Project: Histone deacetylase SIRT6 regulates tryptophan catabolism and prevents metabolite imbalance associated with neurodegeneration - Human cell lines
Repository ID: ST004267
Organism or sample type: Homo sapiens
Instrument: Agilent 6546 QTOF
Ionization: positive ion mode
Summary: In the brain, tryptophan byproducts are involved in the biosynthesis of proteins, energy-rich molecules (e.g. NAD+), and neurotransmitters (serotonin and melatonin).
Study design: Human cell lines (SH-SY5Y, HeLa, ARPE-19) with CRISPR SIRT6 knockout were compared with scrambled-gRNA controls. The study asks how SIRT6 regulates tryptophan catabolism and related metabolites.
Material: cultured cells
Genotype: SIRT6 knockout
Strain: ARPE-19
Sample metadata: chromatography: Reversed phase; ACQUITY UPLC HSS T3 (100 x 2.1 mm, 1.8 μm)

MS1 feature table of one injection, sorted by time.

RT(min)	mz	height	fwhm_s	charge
10.66	687.214	1.2e5	6	1
10.66	916.398	2.3e4	125	3
10.68	235.130	5.2e4	9	1
10.68	230.175	2.1e4	8	-
10.68	410.289	1.9e4	5	-
10.68	327.214	1.7e4	6	-
10.68	169.158	1.6e4	6	-
10.70	484.189	1.4e5	5	1
10.70	522.144	2.8e4	5	-
10.70	817.052	2.8e4	51	-
10.70	258.206	2.0e4	9	-
10.72	279.039	1.1e5	5	-
10.72	302.115	4.5e4	5	-
10.72	257.172	1.9e4	6	-
10.74	277.127	2.7e4	5	-
10.74	322.185	2.2e4	5	-
10.74	374.289	1.6e4	5	-
10.77	817.387	2.1e4	54	-
10.79	191.164	1.0e5	6	-
10.79	816.718	2.5e4	53	-
10.81	763.345	2.0e4	103	3
10.81	59.049	1.8e4	6	-
10.83	230.247	7.7e4	5	-
10.83	342.263	5.6e4	8	1
10.83	345.274	3.1e4	5	-
10.83	876.399	2.0e4	128	-
10.85	158.154	9.9e4	5	-
10.85	457.130	8.9e4	5	-
10.85	386.289	5.7e4	6	1
10.85	406.201	2.7e4	6	1
10.85	330.263	2.3e4	8	-
10.87	237.157	2.5e4	6	-
10.89	788.426	1.7e4	64	-
10.91	258.206	3.3e4	5	-
10.91	280.188	2.7e4	5	-
10.91	186.221	2.5e4	6	-
10.91	225.195	1.7e4	5	-
10.95	643.224	4.5e4	8	1
10.95	875.395	2.8e4	122	-
10.97	343.295	1.4e5	5	-
11.02	758.348	2.4e4	133	3
11.04	302.305	3.3e4	5	-
11.04	261.109	2.8e4	5	-
11.04	694.382	2.8e4	117	1
11.04	346.331	2.3e4	5	-
11.04	151.111	2.1e4	9	-
11.04	654.338	2.0e4	63	3
11.04	255.158	1.9e4	6	-
11.06	980.502	2.8e4	59	-
11.06	787.925	2.1e4	64	1
11.06	749.341	1.8e4	123	-
11.06	313.198	1.6e4	8	-
11.08	669.202	3.6e4	6	-
11.10	258.279	3.8e4	5	-
11.10	412.305	3.5e4	6	-
11.10	118.094	3.3e4	63	-
11.10	694.884	2.0e4	104	2
11.10	200.237	1.7e4	6	-
11.12	353.229	1.9e4	6	-
11.14	230.211	4.9e4	6	-
11.14	167.143	4.2e4	6	-
11.14	202.180	2.8e4	6	-
11.14	223.109	2.1e4	5	-
11.16	941.975	3.4e4	222	-
11.16	806.940	2.3e4	128	1
11.16	654.004	1.7e4	63	-
11.16	193.158	1.7e4	5	-
11.18	388.305	8.8e4	8	1
11.18	335.105	3.7e4	11	1
11.18	981.003	2.6e4	76	2
11.18	586.646	1.8e4	49	-
11.20	205.143	1.1e5	6	-
11.20	222.170	5.4e4	5	-
11.22	368.279	4.4e4	5	-
11.22	879.465	4.0e4	73	-
11.22	250.201	3.3e4	5	-
11.22	260.167	1.9e4	6	-
11.22	952.965	1.7e4	192	-
11.25	158.154	1.3e5	5	-
11.25	586.311	2.0e4	70	-
11.27	250.177	8.7e4	13	1
11.29	228.195	8.4e4	13	1
11.29	339.177	3.7e4	6	-
11.29	273.253	2.9e4	13	-
11.29	214.252	2.7e4	6	-
11.31	878.964	4.9e4	66	-
11.31	242.284	4.2e4	5	-
11.31	297.130	2.0e4	5	-
11.31	644.989	1.8e4	120	-
11.31	104.070	1.8e4	272	-
11.31	807.442	1.8e4	123	1
11.33	230.247	1.2e5	5	1
11.33	686.384	1.7e4	64	-
11.33	952.463	1.6e4	254	-
11.33	977.969	1.6e4	158	-
11.35	930.984	4.3e4	173	2
11.35	875.730	3.3e4	120	-
11.37	224.146	1.0e5	6	1
11.37	228.268	3.3e4	6	-
11.37	879.967	2.3e4	70	-
